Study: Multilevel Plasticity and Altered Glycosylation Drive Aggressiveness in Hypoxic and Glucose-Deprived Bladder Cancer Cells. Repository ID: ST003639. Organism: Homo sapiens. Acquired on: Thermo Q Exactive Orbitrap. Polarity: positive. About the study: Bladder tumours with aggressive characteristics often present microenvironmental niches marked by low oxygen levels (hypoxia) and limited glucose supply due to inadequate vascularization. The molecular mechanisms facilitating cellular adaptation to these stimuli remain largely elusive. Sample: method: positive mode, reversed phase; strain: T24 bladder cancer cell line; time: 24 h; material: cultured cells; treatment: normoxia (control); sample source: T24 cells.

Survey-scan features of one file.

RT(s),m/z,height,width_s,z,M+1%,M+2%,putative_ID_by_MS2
78,147.0440,5.2e5,6,-,-,-,
78,119.0494,5.0e5,5,-,-,-,
78,236.1127,4.9e5,117,-,-,-,
78,174.0385,4.8e5,4,-,-,-,
78,104.0532,4.2e5,4,-,-,-,
78,230.1862,3.9e5,4,-,-,-,
78,170.0124,3.7e5,5,-,-,-,
78,236.9703,3.6e5,4,-,-,-,
78,151.0181,3.5e5,5,-,-,-,
79,322.0765,5.8e5,6,-,-,-,
79,70.0133,5.3e5,74,-,-,-,
84,130.9665,4.9e6,39,1,2,-,
87,132.1019,2.4e7,6,1,7,-,
87,86.0970,3.8e6,12,1,6,-,
88,268.1038,4.2e6,6,1,11,-,C10H13N5O4 [M+H]+
88,291.0696,9.3e5,5,-,-,-,
88,269.0877,9.1e5,5,-,-,-,
88,284.0986,8.3e5,5,-,-,-,
88,307.0435,5.0e5,5,-,-,-,
91,163.1228,5.3e5,43,1,11,-,
92,218.1386,3.5e5,7,-,-,-,
95,201.0082,4.2e5,84,-,-,-,
95,150.0550,3.6e5,5,-,-,-,
100,90.5264,2.4e6,26,-,-,-,
101,113.9640,1.6e7,44,-,-,-,
101,98.5125,4.4e6,26,-,-,-,
101,143.0395,4.1e6,21,-,-,-,
101,125.9864,4.1e6,23,-,-,-,
101,154.9901,3.9e6,14,-,-,-,
101,102.0135,3.0e6,26,-,-,-,
101,112.9671,2.3e6,26,1,6,-,
101,164.0738,5.5e5,4,-,-,-,
104,166.0862,3.8e7,4,-,-,-,C9H12NO2+
104,121.0843,3.1e6,4,-,-,-,
104,103.0546,1.8e6,4,-,-,-,
104,250.0932,1.5e6,5,-,-,-,
104,131.0491,6.8e5,4,-,-,-,
104,263.0693,6.4e5,5,-,-,-,
104,149.0597,5.1e5,6,-,-,-,
105,128.9509,2.1e6,43,-,-,-,
105,209.0920,9.3e5,5,-,-,-,C10H12N2O3 [M+H]+
106,120.0238,5.8e6,193,1,4,-,
106,131.9743,1.5e6,255,-,-,-,
106,148.9770,1.2e6,28,-,-,-,
106,195.1227,3.8e5,8,-,-,-,
108,171.9929,1.7e6,233,-,-,-,
108,130.0080,9.0e5,219,-,-,-,
109,220.1178,2.6e6,5,-,-,-,pantothenic acid; C9H17NO5 [M+H]+
112,232.1542,8.2e6,8,1,13,-,CAR 4:0; C11H21NO4 [M+H]+
116,621.3174,1.3e6,5,-,-,-,
116,710.0761,1.1e6,5,-,-,-,
116,709.9330,1.1e6,5,-,-,-,
116,621.5681,1.0e6,4,-,-,-,
116,621.1921,8.1e5,4,2,53,-,
116,710.2192,7.8e5,4,-,-,-,
116,710.3622,4.9e5,5,-,-,-,
116,828.2536,4.5e5,5,-,-,-,
117,592.9327,4.7e5,5,-,-,-,
117,592.8076,3.9e5,5,-,-,-,
118,298.0965,3.4e6,4,-,-,-,C11H15N5O3S [M+H]+
118,146.1175,7.2e5,5,-,-,-,C7H16NO2+
118,136.0616,3.9e5,6,-,-,-,
119,200.0472,1.0e8,4,1,10,33,
119,154.0417,2.9e7,4,1,9,30,C8H9ClN+
119,188.0705,6.5e6,5,-,-,-,
119,205.0970,5.4e6,5,-,-,-,Tryptophan; C11H12N2O2 [M+H]+
119,118.0653,2.4e6,6,-,-,-,C8H8N+
119,119.0732,1.1e6,4,-,-,-,
119,618.1975,4.6e5,5,-,-,-,
119,617.9467,4.6e5,6,-,-,-,
119,706.0806,4.5e5,6,-,-,-,
119,618.0722,4.3e5,5,-,-,-,
119,283.9993,4.2e5,5,-,-,-,
119,706.2241,3.9e5,6,-,-,-,
119,617.8217,3.7e5,5,-,-,-,
121,84.0814,4.6e6,19,-,-,-,
121,89.5073,3.3e6,49,-,-,-,
121,81.5212,2.2e6,31,-,-,-,
123,79.0219,2.7e6,28,-,-,-,
123,167.1066,6.0e5,24,1,12,-,
126,155.1065,4.4e5,33,-,-,-,
127,174.1852,1.1e6,10,1,14,-,
127,180.1018,6.3e5,4,-,-,-,
130,102.0135,3.3e6,188,-,-,-,
130,110.5220,3.5e5,5,-,-,-,
131,246.1698,2.2e7,8,1,13,1,
131,130.1591,4.7e6,21,1,8,-,
132,98.5125,5.4e6,31,-,-,-,
132,84.0814,4.1e6,17,-,-,-,
132,128.1071,1.1e6,477,-,-,-,C7H14NO+
135,99.0141,3.8e5,11,-,-,-,
137,113.9640,1.8e7,41,-,-,-,
137,125.9864,6.0e6,36,-,-,-,
137,183.1015,1.1e6,20,1,10,-,
139,122.0966,4.7e6,28,1,9,-,
141,219.1126,4.7e5,6,-,-,-,
142,214.0627,7.6e5,5,-,-,-,
142,215.1252,3.6e5,10,-,-,-,
144,79.0219,2.5e6,129,-,-,-,
151,170.1174,5.1e6,5,1,10,-,
151,188.1280,1.0e6,5,-,-,-,C9H18NO3+
151,124.1122,9.5e5,5,-,-,-,
151,240.1803,7.1e5,8,-,-,-,
151,153.0909,6.5e5,8,-,-,-,
151,283.0736,6.2e5,5,-,-,-,
151,152.1069,3.8e5,5,-,-,-,
153,142.1226,2.2e6,8,1,8,-,
153,125.0962,7.1e5,10,-,-,-,
153,107.0859,6.7e5,11,-,-,-,
154,123.1170,7.7e5,11,1,12,-,
155,84.0814,4.1e6,38,-,-,-,
155,99.0142,4.2e5,61,-,-,-,
156,109.0227,3.5e5,32,-,-,-,
163,211.1328,4.9e5,18,-,-,-,
163,113.9663,4.0e5,8,-,-,-,
165,100.0762,6.7e5,878,1,8,-,
165,109.0227,4.1e5,11,-,-,-,
167,109.1015,1.1e6,208,-,-,-,C8H13+
167,172.1331,7.2e5,9,1,8,-,
167,194.1151,6.8e5,9,-,-,-,
168,114.9644,5.1e5,304,1,12,-,
171,116.1072,6.0e5,18,-,-,-,
171,267.0537,4.6e5,9,-,-,-,
172,165.0910,2.1e6,9,1,11,-,C10H13O2+
172,143.0489,1.0e6,9,-,-,-,
172,131.5412,4.3e5,9,-,-,-,
173,251.1850,6.1e5,9,1,17,-,
177,141.9586,6.6e6,250,-,-,-,
177,219.9482,4.6e5,191,-,-,-,
178,81.5212,2.9e6,70,-,-,-,
178,218.2113,7.3e5,5,-,-,-,
178,109.0227,4.4e5,25,-,-,-,
181,110.5221,6.6e5,54,-,-,-,
188,75.0811,3.7e5,5,-,-,-,
190,284.0576,1.4e6,5,1,12,-,
190,268.0853,4.5e5,5,-,-,-,
193,216.1956,1.1e6,6,-,-,-,
193,114.9673,4.9e5,300,-,-,-,
201,143.0395,1.0e7,204,1,5,-,
201,198.1488,5.5e5,5,-,-,-,
202,110.5221,6.3e5,24,-,-,-,
206,188.1069,3.6e5,881,-,-,-,C12H14NO+
207,89.0715,1.5e6,213,-,-,-,
207,99.0141,4.2e5,9,-,-,-,
209,109.0227,5.5e5,25,-,-,-,
211,183.0779,1.2e6,5,-,-,-,
213,89.5073,4.0e6,23,-,-,-,
215,130.1227,4.7e5,9,-,-,-,
216,81.5212,3.1e6,27,-,-,-,
216,171.1491,6.6e5,13,-,-,-,
218,163.0752,5.2e5,10,-,-,-,
220,113.9640,1.9e7,246,-,-,-,
221,81.5212,3.2e6,8,-,-,-,
221,247.9430,1.1e6,197,-,-,-,
221,99.0141,4.4e5,14,-,-,-,
223,89.5073,3.8e6,4,-,-,-,
228,109.0227,5.7e5,19,1,12,-,
230,111.9687,1.5e6,312,-,-,-,
230,287.8885,6.1e5,203,-,-,-,
232,89.5073,4.0e6,20,-,-,-,
232,81.5212,3.4e6,6,-,-,-,
232,212.1644,5.8e5,6,-,-,-,
233,246.2426,5.2e5,6,-,-,-,
238,244.2058,1.3e6,8,1,16,-,
239,84.9603,8.9e5,388,-,-,-,
239,231.9708,5.2e5,199,-,-,-,
241,98.5125,6.6e6,278,-,-,-,
241,81.5212,3.4e6,9,-,-,-,
242,286.8916,3.5e5,204,-,-,-,
243,84.0814,4.4e6,84,-,-,-,
243,97.5149,4.7e5,273,-,-,-,
244,81.5212,3.2e6,5,-,-,-,
247,158.0028,6.0e5,227,-,-,-,
247,109.0227,5.5e5,14,-,-,-,
248,113.9661,4.3e5,6,-,-,-,
253,81.5212,3.5e6,11,-,-,-,
255,143.9968,7.1e5,434,-,-,-,
256,180.9897,6.6e5,274,-,-,-,
257,113.9664,3.6e5,5,-,-,-,
260,110.5221,7.6e5,52,-,-,-,
263,226.1800,4.9e6,6,1,14,-,
263,81.5212,3.4e6,23,-,-,-,
263,244.1906,3.0e6,6,1,15,-,C13H26NO3+
263,144.1382,8.6e5,9,1,10,-,
263,110.5221,7.7e5,19,-,-,-,
269,109.0227,6.0e5,19,-,-,-,
269,99.0142,4.6e5,109,-,-,-,
269,155.9905,3.9e5,264,-,-,-,
270,216.1593,3.7e5,8,-,-,-,
272,212.0197,1.8e6,9,1,9,9,
276,109.0227,6.2e5,9,-,-,-,
276,328.9149,4.1e5,181,-,-,-,
276,173.1649,3.6e5,9,-,-,-,
284,79.0219,1.7e6,224,-,-,-,
285,102.1281,2.9e6,226,-,-,-,
285,111.0808,5.0e5,321,-,-,-,
286,110.5221,8.2e5,47,-,-,-,
288,274.2738,4.2e6,9,1,17,-,
288,73.5325,3.9e5,334,-,-,-,
289,81.5212,3.4e6,9,-,-,-,
292,318.3000,1.4e6,8,1,17,-,
292,230.2478,1.0e6,9,1,14,-,
293,152.9949,1.1e6,285,-,-,-,
294,154.9901,1.7e7,293,-,-,-,
294,182.9851,9.4e6,299,1,5,-,
297,84.0814,4.7e6,67,-,-,-,
297,112.9671,3.6e6,384,-,-,-,
298,110.0204,9.6e6,288,-,-,-,
298,125.9864,9.0e6,347,-,-,-,
298,90.5264,4.5e6,399,-,-,-,
298,89.5073,4.2e6,17,-,-,-,
298,81.5212,3.7e6,16,-,-,-,
298,138.9953,9.9e5,253,-,-,-,
299,155.9935,7.3e5,289,-,-,-,
302,89.0715,1.4e6,146,-,-,-,
302,169.9772,8.6e5,342,-,-,-,
307,312.9426,5.3e5,266,-,-,-,
308,89.5073,3.9e6,9,-,-,-,
308,82.0144,5.4e5,370,-,-,-,
309,158.1539,1.1e6,10,1,9,-,
309,145.0352,1.1e6,219,-,-,-,
310,81.5212,3.7e6,8,-,-,-,
310,271.9162,1.5e6,269,-,-,-,
310,199.9752,4.8e5,295,-,-,-,
313,192.1382,5.4e6,9,1,12,-,C12H18NO+
314,440.2767,3.4e6,9,1,21,-,LPC 12:0; C20H42NO7P [M+H]+
314,288.2894,7.0e5,18,1,19,-,
314,239.6155,6.4e5,8,-,-,-,
316,228.1957,1.6e6,14,1,14,-,C13H26NO2+
317,250.1775,8.1e5,15,-,-,-,
321,109.0228,6.2e5,41,-,-,-,
326,239.6155,3.4e6,10,2,23,-,
326,267.6167,1.0e6,10,-,-,-,
326,318.0773,5.1e5,9,2,28,-,
326,267.1173,4.4e5,9,-,-,-,
326,289.5777,3.6e5,10,2,25,-,
327,440.2768,2.2e7,9,1,22,4,LPC 12:0; C20H42NO7P [M+H]+
327,268.1150,5.7e6,9,2,26,-,
327,104.1074,3.7e6,9,1,6,-,
327,89.5073,3.6e6,14,-,-,-,
327,260.1288,3.1e6,10,2,25,-,
327,467.2367,1.2e6,8,2,43,-,
327,459.2502,1.2e6,8,2,49,-,
327,462.2587,8.7e5,8,1,19,-,
327,252.1400,8.4e5,10,2,31,-,
327,524.2293,8.2e5,10,1,21,-,
327,310.0910,7.5e5,10,2,23,-,
327,540.2015,7.1e5,9,1,22,-,
328,158.1539,1.9e6,10,1,9,-,
332,84.0814,4.5e6,27,-,-,-,
332,109.0228,4.9e5,14,-,-,-,
335,81.5212,3.5e6,8,-,-,-,
335,172.1695,6.0e5,9,1,13,-,
336,110.5221,7.7e5,37,-,-,-,
339,89.5073,3.6e6,35,-,-,-,
339,249.2058,3.6e6,9,1,13,-,C13H29O4+
339,173.1536,4.7e5,9,-,-,-,
340,89.0089,8.7e5,354,-,-,-,
340,271.1877,7.4e5,10,1,14,-,
340,99.0142,3.7e5,33,-,-,-,
341,302.3050,2.1e6,10,1,17,-,
344,81.5212,3.8e6,17,-,-,-,
344,346.3312,4.2e5,10,-,-,-,
349,123.0405,3.3e6,380,-,-,-,
350,153.9933,2.3e6,350,1,7,-,
350,281.0944,5.4e5,9,1,16,-,
350,154.0049,3.6e5,301,-,-,-,
354,82.5377,1.1e6,421,-,-,-,
355,151.0352,1.7e6,392,-,-,-,
355,112.9787,5.0e5,348,-,-,-,
356,98.0141,1.3e6,412,-,-,-,
356,109.0228,6.2e5,12,-,-,-,
356,124.0413,4.3e5,371,-,-,-,
356,511.4718,3.8e5,17,1,43,-,
362,81.5212,3.6e6,10,-,-,-,
362,109.0227,5.9e5,18,-,-,-,
363,121.0287,3.6e5,13,-,-,-,
364,149.0233,2.2e7,10,1,9,1,
364,177.0546,9.4e6,9,1,11,-,
364,245.0783,3.2e6,9,1,15,-,
364,223.0964,2.9e6,9,1,14,-,C12H14O4 [M+H]+
364,172.0518,6.7e5,9,2,20,-,
364,229.1046,6.1e5,9,1,14,-,
364,261.0522,6.0e5,9,1,11,-,
364,180.0380,5.7e5,8,2,21,-,
364,125.0381,4.8e5,377,-,-,-,
364,323.0208,3.8e5,9,-,-,-,
364,307.0486,3.7e5,9,-,-,-,
365,84.0814,4.6e6,42,-,-,-,
368,89.5073,3.2e6,24,-,-,-,
368,110.5221,6.8e5,35,-,-,-,
370,372.3105,9.5e5,10,1,21,-,
373,167.0128,5.8e6,343,1,6,-,
373,181.9882,2.3e6,367,-,-,-,
374,81.5212,3.5e6,17,-,-,-,
377,327.0078,1.8e6,10,1,10,95,
377,317.1357,8.8e5,9,1,15,-,
377,277.1433,8.3e5,9,1,15,-,
377,331.0018,5.1e5,10,-,-,-,
381,214.1259,6.5e5,10,1,12,-,C11H19NOS [M+H]+
383,109.0227,5.1e5,8,-,-,-,
387,398.3261,1.7e6,9,1,26,5,C23H44NO4+
388,81.5212,3.4e6,14,-,-,-,
394,330.3363,2.4e6,10,1,22,-,C20H44NO2+
396,94.0456,1.7e6,352,-,-,-,
396,374.3626,6.1e5,9,1,31,-,
398,102.0343,7.1e6,235,1,2,-,
398,415.2111,4.6e6,8,1,27,4,
398,432.2377,3.4e6,8,1,25,4,
398,295.1101,1.9e6,9,1,13,4,
398,453.1670,1.7e6,9,1,27,6,
398,437.1931,1.3e6,9,1,25,-,
398,279.1379,1.0e6,9,1,14,18,
398,135.0805,6.3e5,401,1,11,-,
398,294.1131,5.0e5,9,-,-,-,
400,109.0227,4.1e5,10,-,-,-,
401,472.3418,8.1e5,9,1,34,-,C29H46NO4+
403,110.5220,5.5e5,5,-,-,-,
404,448.3417,1.0e6,8,1,28,-,CAR 20:4; C27H45NO4 [M+H]+
404,424.3416,5.5e5,10,1,30,-,
404,186.1852,3.5e5,9,-,-,-,
405,81.5212,3.0e6,9,-,-,-,
407,184.0028,5.5e5,352,-,-,-,
408,110.5221,5.7e5,40,-,-,-,
410,89.5073,2.2e6,42,-,-,-,
412,84.0814,4.2e6,165,-,-,-,
412,109.0227,3.8e5,9,-,-,-,
413,102.5360,6.7e5,306,-,-,-,
416,474.3574,1.1e6,9,1,33,-,C29H48NO4+
417,494.3237,5.1e5,10,1,27,-,
418,227.2004,7.1e5,8,1,14,-,C14H27O2+
420,89.0715,1.2e6,56,-,-,-,
422,400.3417,2.9e6,9,1,26,4,C23H46NO4+
423,415.2111,7.4e5,12,1,32,-,
423,453.1670,4.5e5,9,1,26,-,
423,437.1930,4.4e5,10,1,26,-,
425,255.9440,5.7e5,183,-,-,-,
427,109.5220,2.1e6,306,-,-,-,
430,270.9193,4.0e5,316,-,-,-,
431,149.0597,6.5e5,9,-,-,-,C9H9O2+
431,337.1043,4.9e5,9,1,19,-,
434,81.5212,2.7e6,25,-,-,-,
434,97.9918,2.1e6,352,-,-,-,
434,139.0179,1.6e6,295,1,5,-,
435,426.3572,5.7e6,9,1,29,4,C25H48NO4+
439,219.1743,4.6e5,18,1,15,-,
439,237.1847,3.8e5,13,1,16,-,
440,99.5316,4.0e5,394,-,-,-,
440,476.3731,3.7e5,8,1,33,-,
443,520.3396,1.2e6,9,1,27,-,LPC 18:2; C26H50NO7P [M+H]+
443,111.0395,8.1e5,294,-,-,-,
443,279.6468,7.0e5,8,2,27,-,
444,358.3676,9.6e5,8,1,25,-,C22H48NO2+
446,402.3940,3.7e5,8,1,23,-,
447,200.2009,7.3e5,12,1,13,-,
450,139.9878,4.6e5,194,-,-,-,
455,496.3395,4.7e5,9,1,28,-,LPC 16:0; C24H50NO7P [M+H]+
465,111.0206,5.7e5,193,-,-,-,
465,454.2925,4.5e5,8,1,25,-,
471,496.3394,2.8e6,8,1,27,4,LPC 16:0; C24H50NO7P [M+H]+
471,104.1074,7.8e5,9,-,-,-,C5H14NO+
471,267.6468,5.6e5,8,2,24,-,
471,288.1600,4.3e5,8,2,27,-,
472,428.3732,5.1e5,7,1,30,-,
472,122.5474,4.0e5,183,-,-,-,
472,327.0779,3.7e5,7,-,-,-,
475,267.1718,4.8e5,9,1,12,-,
477,81.5212,1.7e6,25,-,-,-,
477,522.3553,7.2e5,8,1,27,-,LPC 18:1; C26H52NO7P [M+H]+
481,305.1745,4.3e5,12,1,22,-,C18H25O4+
485,265.2160,9.3e5,8,1,16,-,
487,480.3082,1.0e6,8,1,27,-,LPE 18:1; C23H46NO7P [M+H]+
488,438.2977,1.2e6,8,1,22,-,
491,89.0715,1.1e6,9,-,-,-,
492,522.3552,2.6e6,8,1,29,5,LPC 18:1; C26H52NO7P [M+H]+
492,104.1074,8.4e5,8,-,-,-,C5H14NO+
492,280.6547,8.3e5,8,2,30,-,
495,308.2793,8.5e5,8,1,18,-,C16H38NO4+
495,245.1747,3.7e5,7,-,-,-,
496,291.2528,7.6e5,8,1,16,-,
496,247.2267,5.8e5,8,1,14,-,
499,480.3448,3.8e5,9,1,26,-,
508,399.2504,1.6e6,7,1,18,-,C18H40O7P+
508,89.0716,1.2e6,13,-,-,-,
508,163.0753,7.6e5,12,1,10,-,C10H11O2+
513,89.0715,1.1e6,5,-,-,-,
516,313.1430,1.3e7,7,1,21,2,
516,335.1249,4.6e6,7,1,21,2,
516,351.0989,2.0e6,8,1,22,6,
516,91.0548,1.6e6,7,1,8,-,
516,319.1513,7.7e5,7,1,22,-,
517,89.0715,1.1e6,20,1,4,-,
519,364.2690,5.9e5,8,1,22,-,
523,269.2474,5.7e5,7,-,-,-,
525,83.0610,6.2e5,324,-,-,-,
527,279.1587,1.3e8,8,1,18,2,
527,301.1407,1.8e7,10,1,17,1,
527,317.1146,6.3e6,9,1,18,8,
527,223.0964,2.9e6,8,1,14,-,
527,437.2080,1.4e6,6,2,51,-,
